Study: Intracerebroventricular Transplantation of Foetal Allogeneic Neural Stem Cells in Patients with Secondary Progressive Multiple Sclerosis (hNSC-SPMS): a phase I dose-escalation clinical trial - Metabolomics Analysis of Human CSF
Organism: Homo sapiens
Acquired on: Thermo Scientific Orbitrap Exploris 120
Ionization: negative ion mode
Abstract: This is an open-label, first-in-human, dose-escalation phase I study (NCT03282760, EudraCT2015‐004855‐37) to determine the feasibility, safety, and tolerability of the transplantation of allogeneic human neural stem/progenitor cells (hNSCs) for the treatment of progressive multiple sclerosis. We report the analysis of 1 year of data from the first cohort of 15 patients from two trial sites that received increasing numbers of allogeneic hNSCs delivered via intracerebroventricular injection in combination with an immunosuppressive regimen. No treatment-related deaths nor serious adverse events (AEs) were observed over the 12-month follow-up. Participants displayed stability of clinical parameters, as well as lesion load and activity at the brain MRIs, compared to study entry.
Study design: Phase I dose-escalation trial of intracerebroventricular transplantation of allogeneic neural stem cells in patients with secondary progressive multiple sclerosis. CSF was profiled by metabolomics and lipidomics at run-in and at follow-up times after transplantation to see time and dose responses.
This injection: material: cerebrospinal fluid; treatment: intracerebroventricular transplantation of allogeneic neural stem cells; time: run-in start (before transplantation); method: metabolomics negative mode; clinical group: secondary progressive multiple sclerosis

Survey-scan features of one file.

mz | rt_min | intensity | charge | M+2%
785.0535 | 2.68 | 2.9e5 | - | -
128.0353 | 2.68 | 2.8e5 | - | -
130.9573 | 2.68 | 2.5e5 | - | -
749.0770 | 2.68 | 2.4e5 | - | -
167.0202 | 2.68 | 2.2e5 | - | -
165.0193 | 2.68 | 2.1e5 | - | -
180.0336 | 2.68 | 1.9e5 | - | -
161.9137 | 2.68 | 1.9e5 | - | -
469.2833 | 2.68 | 1.9e5 | - | -
172.9580 | 2.68 | 1.8e5 | - | -
161.0456 | 2.68 | 1.8e5 | - | -
655.0687 | 2.68 | 1.7e5 | - | -
585.5284 | 2.68 | 1.7e5 | - | -
121.0295 | 2.68 | 1.5e5 | - | -
156.9123 | 2.68 | 1.5e5 | - | -
201.9061 | 2.68 | 1.5e5 | - | -
825.1426 | 2.68 | 1.4e5 | - | -
613.5600 | 2.68 | 1.4e5 | - | -
146.9659 | 2.68 | 1.4e5 | - | -
301.0776 | 2.68 | 1.2e5 | - | -
201.9575 | 2.68 | 1.2e5 | - | -
340.2032 | 2.68 | 1.1e5 | - | -
426.1874 | 2.68 | 1.1e5 | - | -
135.0425 | 2.68 | 9.8e4 | - | -
383.1566 | 2.68 | 9.7e4 | - | -
129.0194 | 2.68 | 9.5e4 | - | -
298.1564 | 2.68 | 8.7e4 | - | -
351.0523 | 2.68 | 7.2e4 | - | -
131.0351 | 2.68 | 6.9e4 | - | -
223.0823 | 2.68 | 6.1e4 | - | -
391.3149 | 2.68 | 1.1e6 | - | -
374.1169 | 2.68 | 1.0e6 | 1 | -
731.0667 | 2.68 | 1.0e6 | 1 | 49
349.0728 | 2.68 | 7.3e5 | 1 | -
281.0702 | 2.68 | 6.9e5 | - | -
315.0931 | 2.68 | 6.9e5 | - | -
375.1140 | 2.68 | 5.2e5 | - | -
283.2643 | 2.68 | 5.0e5 | - | -
221.1215 | 2.68 | 4.7e5 | - | -
317.0369 | 2.68 | 4.7e5 | - | -
127.0013 | 2.68 | 4.3e5 | - | -
143.9915 | 2.68 | 4.0e5 | - | -
787.0514 | 2.68 | 3.9e5 | 1 | -
348.0750 | 2.68 | 3.7e5 | - | -
88.0040 | 2.68 | 3.6e5 | - | -
149.0608 | 2.68 | 3.0e5 | - | -
94.9807 | 2.68 | 2.9e5 | - | -
119.9470 | 2.68 | 2.9e5 | - | -
786.0543 | 2.68 | 2.6e5 | - | -
557.4974 | 2.68 | 2.5e5 | 1 | -
118.9696 | 2.68 | 2.3e5 | - | -
277.0513 | 2.68 | 2.1e5 | - | -
163.0401 | 2.68 | 2.1e5 | - | -
750.0773 | 2.68 | 1.9e5 | - | -
241.2173 | 2.68 | 1.9e5 | - | -
377.0581 | 2.68 | 1.8e5 | - | -
282.0698 | 2.68 | 1.7e5 | - | -
156.0013 | 2.68 | 1.6e5 | - | -
410.9954 | 2.68 | 1.6e5 | - | -
293.1793 | 2.68 | 1.6e5 | - | -
157.1234 | 2.68 | 1.5e5 | - | -
171.1027 | 2.68 | 1.5e5 | - | -
132.9543 | 2.68 | 1.4e5 | - | -
449.0977 | 2.68 | 1.3e5 | - | -
391.0733 | 2.68 | 1.3e5 | - | -
281.2487 | 2.68 | 1.3e5 | - | -
408.2689 | 2.68 | 1.3e5 | - | -
112.9550 | 2.68 | 1.3e5 | - | -
767.0434 | 2.68 | 1.3e5 | - | -
66.0098 | 2.68 | 1.3e5 | - | -
433.3171 | 2.68 | 1.3e5 | - | -
351.2210 | 2.68 | 1.3e5 | - | -
433.0421 | 2.68 | 1.1e5 | - | -
179.0562 | 2.68 | 1.1e5 | - | -
257.1758 | 2.68 | 1.1e5 | - | -
159.0663 | 2.68 | 1.0e5 | - | -
112.0153 | 2.68 | 1.0e5 | - | -
405.3045 | 2.68 | 9.8e4 | - | -
165.0557 | 2.68 | 8.1e4 | - | -
134.0472 | 2.68 | 7.2e4 | - | -
367.2694 | 2.68 | 6.2e4 | - | -
227.2017 | 2.68 | 1.0e6 | - | -
89.0244 | 2.68 | 6.5e5 | - | -
248.0799 | 2.68 | 4.3e5 | 2 | -
275.0544 | 2.68 | 3.9e5 | - | -
103.0401 | 2.68 | 3.4e5 | - | -
391.1252 | 2.68 | 2.7e5 | - | -
365.1640 | 2.68 | 2.4e5 | - | -
368.2656 | 2.68 | 2.1e5 | - | -
611.3837 | 2.68 | 2.0e5 | - | -
507.0310 | 2.68 | 1.9e5 | - | -
240.0772 | 2.68 | 1.8e5 | - | -
285.0830 | 2.68 | 1.7e5 | - | -
103.0037 | 2.68 | 1.6e5 | - | -
617.4820 | 2.68 | 1.4e5 | - | -
112.9993 | 2.68 | 1.4e5 | - | -
469.2925 | 2.68 | 1.3e5 | - | -
89.0421 | 2.68 | 1.3e5 | - | -
114.0197 | 2.68 | 1.3e5 | - | -
403.2888 | 2.68 | 1.2e5 | - | -
171.1391 | 2.68 | 1.2e5 | - | -
669.1206 | 2.68 | 1.0e5 | - | -
549.2898 | 2.68 | 9.8e4 | - | -
365.0883 | 2.68 | 9.6e4 | - | -
71.0139 | 2.68 | 7.7e4 | - | -
84.0091 | 2.68 | 6.9e4 | - | -
516.3906 | 2.68 | 6.5e4 | - | -
431.0871 | 2.69 | 8.6e5 | 1 | 13
431.0328 | 2.69 | 2.7e5 | - | -
93.0206 | 2.69 | 1.9e5 | - | -
147.9589 | 2.69 | 1.7e5 | - | -
594.3754 | 2.69 | 1.6e5 | - | -
884.1117 | 2.69 | 1.5e5 | - | -
885.1117 | 2.69 | 1.4e5 | - | -
329.2883 | 2.69 | 1.2e5 | - | -
174.8871 | 2.69 | 9.9e4 | - | -
143.0714 | 2.69 | 8.6e4 | - | -
474.3882 | 2.69 | 8.3e4 | - | -
597.0985 | 2.69 | 6.5e4 | - | -
857.0931 | 2.69 | 9.7e5 | 1 | 88
524.1117 | 2.69 | 3.7e5 | - | -
463.0589 | 2.69 | 3.6e5 | 1 | -
587.1064 | 2.69 | 1.5e5 | - | -
418.3440 | 2.69 | 1.5e5 | - | -
147.0187 | 2.69 | 8.0e4 | - | -
128.9330 | 2.69 | 6.5e4 | - | -
300.0257 | 2.70 | 1.1e6 | 1 | 9
389.0766 | 2.70 | 4.8e5 | 1 | -
589.0857 | 2.70 | 2.2e5 | - | -
433.0297 | 2.70 | 1.0e5 | - | -
282.9951 | 2.70 | 8.6e4 | - | -
669.2982 | 2.70 | 7.9e4 | - | -
595.1021 | 2.70 | 1.3e5 | - | -
521.0829 | 2.71 | 1.1e6 | 1 | -
717.1052 | 2.71 | 9.3e5 | 1 | 33
789.0351 | 2.71 | 5.5e5 | 1 | 54
597.0811 | 2.71 | 2.1e5 | - | -
738.0914 | 2.71 | 1.9e5 | - | -
649.0893 | 2.71 | 1.6e5 | - | -
651.0859 | 2.71 | 1.2e5 | - | -
256.8463 | 2.71 | 1.0e5 | - | -
753.1024 | 2.71 | 9.8e4 | - | -
432.0325 | 2.71 | 7.6e4 | - | -
714.1051 | 2.71 | 6.8e4 | - | -
519.1036 | 2.72 | 1.2e6 | - | -
118.9269 | 2.72 | 8.0e5 | - | -
609.1537 | 2.72 | 1.6e5 | - | -
126.9359 | 2.72 | 9.5e4 | - | -
68.9958 | 2.72 | 3.6e5 | - | -
331.1587 | 2.72 | 1.6e5 | - | -
648.1279 | 2.72 | 1.1e5 | - | -
610.1545 | 2.72 | 1.1e5 | - | -
571.1117 | 2.72 | 9.7e4 | - | -
955.1214 | 2.72 | 8.4e4 | - | -
807.1576 | 2.72 | 7.0e4 | - | -
898.1827 | 2.73 | 6.7e5 | - | -
149.0095 | 2.73 | 6.1e5 | - | -
351.2307 | 2.73 | 3.8e5 | 1 | -
648.1100 | 2.73 | 7.7e4 | - | -
557.4971 | 2.73 | 1.3e6 | 1 | -
463.3278 | 2.73 | 6.6e5 | 1 | -
439.2833 | 2.73 | 3.4e5 | 1 | 31
635.4743 | 2.73 | 3.1e5 | 1 | -
361.2595 | 2.73 | 2.3e5 | - | -
303.2330 | 2.73 | 1.4e5 | - | -
672.1491 | 2.73 | 1.3e5 | - | -
285.1603 | 2.73 | 1.3e5 | - | -
118.9183 | 2.73 | 1.2e5 | - | -
372.2940 | 2.73 | 1.2e5 | - | -
223.0823 | 2.73 | 8.3e4 | - | -
309.2048 | 2.73 | 5.6e5 | 1 | -
65.0145 | 2.73 | 4.6e5 | - | -
323.1895 | 2.73 | 3.7e5 | - | -
701.5941 | 2.73 | 3.6e5 | 1 | -
785.0539 | 2.73 | 2.3e5 | 1 | 81
341.1968 | 2.73 | 9.2e4 | - | -
159.0667 | 2.73 | 7.2e4 | - | -
74.9906 | 2.74 | 7.8e4 | - | -
678.5521 | 2.74 | 7.0e4 | - | -
669.1751 | 2.74 | 6.8e4 | - | -
896.1834 | 2.74 | 1.2e6 | 1 | -
645.1303 | 2.74 | 3.7e5 | 1 | 63
951.1245 | 2.74 | 3.0e5 | 1 | 73
613.0759 | 2.74 | 1.3e5 | - | -
374.0446 | 2.74 | 9.9e4 | - | -
365.2463 | 2.74 | 9.0e4 | - | -
585.5282 | 2.74 | 7.2e4 | - | -
266.1514 | 2.74 | 6.6e4 | - | -
375.0421 | 2.74 | 6.6e4 | - | -
372.0647 | 2.75 | 8.8e5 | 1 | 20
373.0627 | 2.75 | 7.4e5 | 1 | -
300.0257 | 2.75 | 5.9e5 | - | -
520.1036 | 2.75 | 4.3e5 | - | -
725.0874 | 2.75 | 3.8e5 | 1 | 51
301.0233 | 2.75 | 3.7e5 | - | -
599.0604 | 2.75 | 2.5e5 | 1 | 31
226.0248 | 2.75 | 1.6e5 | - | -
797.1268 | 2.75 | 1.5e5 | 1 | -
749.1338 | 2.75 | 1.5e5 | - | -
880.2140 | 2.75 | 1.0e5 | - | -
657.1019 | 2.75 | 9.6e4 | - | -
811.1413 | 2.75 | 6.7e4 | - | -
127.8973 | 2.75 | 6.6e4 | - | -
956.1214 | 2.75 | 6.6e4 | - | -
149.0096 | 2.75 | 8.2e5 | - | -
899.1833 | 2.75 | 4.3e5 | 1 | -
298.0464 | 2.75 | 4.2e5 | 1 | -
241.0630 | 2.75 | 3.9e5 | - | -
315.0579 | 2.75 | 2.4e5 | - | -
685.1152 | 2.75 | 2.2e5 | 1 | 31
92.0217 | 2.75 | 1.3e5 | - | -
729.0858 | 2.75 | 1.1e5 | - | -
741.0997 | 2.75 | 9.6e4 | - | -
817.1568 | 2.75 | 9.4e4 | - | -
614.0760 | 2.75 | 8.7e4 | - | -
752.1060 | 2.75 | 8.4e4 | - | -
194.9059 | 2.75 | 8.1e4 | - | -
316.0796 | 2.75 | 7.3e4 | - | -
673.1500 | 2.75 | 7.0e4 | - | -
633.0576 | 2.76 | 1.3e6 | 1 | 69
660.0766 | 2.76 | 2.6e5 | 1 | 49
637.0516 | 2.76 | 2.5e5 | 1 | -
167.0201 | 2.76 | 1.7e5 | - | -
167.8367 | 2.76 | 9.7e4 | - | -
301.0058 | 2.76 | 6.8e4 | - | -
167.0443 | 2.76 | 6.6e4 | - | -
567.0884 | 2.76 | 1.1e6 | 1 | 24
149.0096 | 2.76 | 1.0e6 | - | -
564.0884 | 2.76 | 2.3e5 | - | -
891.2308 | 2.76 | 1.6e5 | 1 | -
954.1236 | 2.76 | 1.2e5 | - | -
150.0092 | 2.76 | 1.1e5 | - | -
838.1851 | 2.76 | 9.7e4 | - | -
919.0572 | 2.76 | 8.3e4 | 1 | -
158.8709 | 2.76 | 6.1e4 | - | -
302.9849 | 2.77 | 7.4e5 | - | -
242.0560 | 2.77 | 3.7e5 | - | -
435.0453 | 2.77 | 2.8e5 | - | -
225.0619 | 2.77 | 2.7e5 | - | -
881.0832 | 2.77 | 2.6e5 | - | -
878.2158 | 2.77 | 2.6e5 | 1 | -
882.0840 | 2.77 | 2.4e5 | 1 | -
819.1370 | 2.77 | 2.1e5 | 1 | -
317.0721 | 2.77 | 1.6e5 | - | -
577.0841 | 2.77 | 1.1e6 | 1 | -
595.1020 | 2.77 | 6.4e5 | 1 | 28
655.0503 | 2.77 | 3.7e5 | 1 | -
126.9647 | 2.78 | 8.2e5 | - | -
93.0203 | 2.78 | 2.7e5 | - | -
543.1190 | 2.78 | 1.3e6 | 1 | -
449.0436 | 2.78 | 1.1e6 | 1 | -
837.1857 | 2.78 | 1.7e5 | - | -
575.1090 | 2.79 | 1.1e6 | 1 | -
905.2288 | 2.79 | 5.1e5 | - | -
579.0523 | 2.79 | 4.0e5 | - | -
119.9470 | 2.79 | 3.7e5 | - | -
116.9725 | 2.79 | 3.2e5 | - | -
317.0370 | 2.79 | 3.0e5 | - | -
583.1191 | 2.79 | 2.1e5 | - | -
683.1724 | 2.79 | 1.2e6 | 1 | 50
465.1186 | 2.79 | 1.0e6 | - | -
134.8947 | 2.79 | 9.0e5 | - | -
550.1269 | 2.79 | 8.9e5 | 1 | -
551.1479 | 2.79 | 8.7e5 | - | -
80.9169 | 2.79 | 6.0e5 | - | -
449.0978 | 2.79 | 4.8e5 | - | -
511.1153 | 2.79 | 4.1e5 | - | -
136.8632 | 2.79 | 3.9e5 | - | -
118.9328 | 2.79 | 3.9e5 | - | -
565.1639 | 2.79 | 3.7e5 | - | -
136.8917 | 2.79 | 3.3e5 | - | -
603.1402 | 2.79 | 2.9e5 | - | -
125.9002 | 2.79 | 2.6e5 | - | -
525.1320 | 2.80 | 1.3e6 | 1 | -
715.3405 | 2.80 | 1.2e6 | - | -
716.3421 | 2.80 | 1.0e6 | - | -
661.4903 | 2.80 | 6.4e5 | - | -
446.0840 | 2.80 | 6.4e5 | - | -
727.6099 | 2.80 | 5.4e5 | - | -
335.2206 | 2.80 | 4.9e5 | - | -
431.0871 | 2.80 | 1.9e5 | - | -
78.9189 | 2.80 | 5.9e5 | - | -
447.0811 | 2.80 | 4.3e5 | - | -
589.3363 | 2.80 | 2.5e5 | - | -
445.0843 | 2.81 | 1.2e6 | - | -
300.0260 | 2.81 | 3.6e5 | - | -
880.2148 | 2.81 | 2.4e5 | - | -
147.9588 | 2.81 | 1.3e5 | - | -
429.1948 | 2.82 | 1.1e6 | - | -
468.2894 | 2.82 | 5.2e5 | - | -
65.0145 | 2.82 | 3.5e5 | - | -
453.2710 | 2.82 | 3.0e5 | - | -
166.9937 | 2.82 | 2.1e5 | - | -
312.1032 | 2.82 | 2.0e5 | - | -
227.2017 | 2.82 | 1.6e5 | - | -
557.4789 | 2.82 | 1.6e5 | - | -
817.1575 | 2.82 | 1.4e5 | - | -
534.3547 | 2.82 | 1.4e5 | - | -
125.8997 | 2.82 | 9.8e4 | - | -
954.1242 | 2.82 | 9.3e4 | - | -
593.3735 | 2.82 | 3.8e5 | - | -
92.0216 | 2.82 | 2.5e5 | - | -
611.3839 | 2.82 | 2.5e5 | - | -
701.5213 | 2.82 | 2.5e5 | - | -
892.2316 | 2.82 | 2.2e5 | - | -
449.2577 | 2.82 | 2.1e5 | - | -
255.2330 | 2.82 | 9.7e5 | - | -
617.4822 | 2.82 | 3.0e5 | - | -
449.0609 | 2.82 | 1.2e5 | - | -
749.0768 | 2.83 | 2.7e5 | 1 | -
609.5097 | 2.83 | 2.3e5 | - | -
893.2297 | 2.83 | 2.0e5 | - | -
103.0400 | 2.83 | 1.6e5 | - | -
571.4948 | 2.83 | 1.4e5 | - | -
833.3496 | 2.83 | 1.3e5 | - | -
639.1280 | 2.83 | 1.2e6 | 1 | 27
877.2154 | 2.83 | 8.2e5 | 1 | 50
785.0537 | 2.83 | 6.9e5 | 1 | 75
279.2329 | 2.83 | 6.8e5 | - | -
731.0665 | 2.83 | 6.4e5 | 1 | -
595.1021 | 2.83 | 3.9e5 | - | -
891.2310 | 2.83 | 3.3e5 | - | -
221.1215 | 2.83 | 2.7e5 | - | -
372.1195 | 2.83 | 2.6e5 | - | -
423.0741 | 2.83 | 2.6e5 | - | -
441.2630 | 2.83 | 2.4e5 | - | -
417.3408 | 2.83 | 2.3e5 | - | -
305.1975 | 2.83 | 2.3e5 | - | -
812.0730 | 2.83 | 2.1e5 | - | -
588.3417 | 2.83 | 1.9e5 | - | -
678.5528 | 2.83 | 1.8e5 | - | -
93.0207 | 2.83 | 1.7e5 | - | -
806.1037 | 2.83 | 1.7e5 | - | -
614.0764 | 2.83 | 1.6e5 | - | -
881.2125 | 2.83 | 1.6e5 | - | -
161.0456 | 2.83 | 1.6e5 | - | -
277.1844 | 2.83 | 9.3e4 | - | -
94.9251 | 2.83 | 6.9e4 | - | -
134.8947 | 2.84 | 7.4e5 | - | -
897.2069 | 2.84 | 4.6e5 | 1 | -
857.0930 | 2.84 | 4.5e5 | 1 | -
367.2618 | 2.84 | 3.9e5 | - | -
663.1044 | 2.84 | 2.4e5 | - | -
419.1514 | 2.84 | 1.9e5 | - | -
799.1250 | 2.84 | 1.4e5 | - | -
451.0404 | 2.84 | 1.1e5 | - | -
859.0907 | 2.84 | 5.0e5 | 1 | -
537.0776 | 2.84 | 2.7e5 | - | -
739.1026 | 2.84 | 2.1e5 | - | -
167.8367 | 2.84 | 1.7e5 | - | -
118.9269 | 2.85 | 1.1e6 | - | -
365.2185 | 2.85 | 2.6e5 | - | -
715.6105 | 2.85 | 2.2e5 | - | -
161.9137 | 2.85 | 1.4e5 | - | -
299.0987 | 2.85 | 6.6e5 | - | -
159.9393 | 2.85 | 4.1e5 | - | -
277.0513 | 2.85 | 3.6e5 | - | -
226.0617 | 2.85 | 2.1e5 | - | -
125.9003 | 2.85 | 1.9e5 | - | -
99.9258 | 2.85 | 1.7e5 | - | -
74.9908 | 2.86 | 1.2e6 | - | -
315.0582 | 2.86 | 1.1e6 | - | -
225.0619 | 2.86 | 1.1e6 | - | -
317.0723 | 2.86 | 1.0e6 | - | -
241.0392 | 2.86 | 9.8e5 | - | -
155.0017 | 2.86 | 6.4e5 | - | -
74.9900 | 2.86 | 4.3e5 | - | -
216.8539 | 2.86 | 3.2e5 | - | -
312.1722 | 2.86 | 2.8e5 | - | -
365.1641 | 2.86 | 2.3e5 | - | -
275.0543 | 2.86 | 1.0e6 | - | -
173.0251 | 2.86 | 6.6e5 | - | -
567.0881 | 2.86 | 5.7e5 | - | -
285.0652 | 2.86 | 5.0e5 | - | -
321.0626 | 2.86 | 4.9e5 | - | -
93.0013 | 2.86 | 4.5e5 | - | -
323.2204 | 2.86 | 4.2e5 | - | -
119.9470 | 2.86 | 3.5e5 | - | -
225.0076 | 2.86 | 3.1e5 | - | -
92.9280 | 2.86 | 3.0e5 | - | -
127.0012 | 2.86 | 2.3e5 | - | -
596.1026 | 2.86 | 2.1e5 | - | -
703.3407 | 2.87 | 1.1e6 | 1 | -
611.1329 | 2.87 | 9.5e5 | 1 | -
551.1478 | 2.87 | 6.5e5 | - | -
571.5125 | 2.87 | 6.1e5 | - | -
301.0232 | 2.87 | 6.0e5 | - | -
136.8632 | 2.87 | 5.5e5 | - | -
300.0259 | 2.87 | 5.2e5 | - | -
597.0810 | 2.87 | 5.0e5 | 1 | -
449.0432 | 2.87 | 5.0e5 | 1 | -
931.1314 | 2.87 | 4.5e5 | - | -
930.1334 | 2.87 | 3.8e5 | - | -
565.1631 | 2.87 | 3.7e5 | - | -
584.0786 | 2.87 | 2.6e5 | - | -
248.5810 | 2.87 | 2.0e5 | - | -
504.1216 | 2.87 | 1.3e6 | 1 | -
671.1542 | 2.87 | 9.8e5 | 1 | -
723.1075 | 2.87 | 2.9e5 | - | -
431.0865 | 2.87 | 2.7e5 | - | -
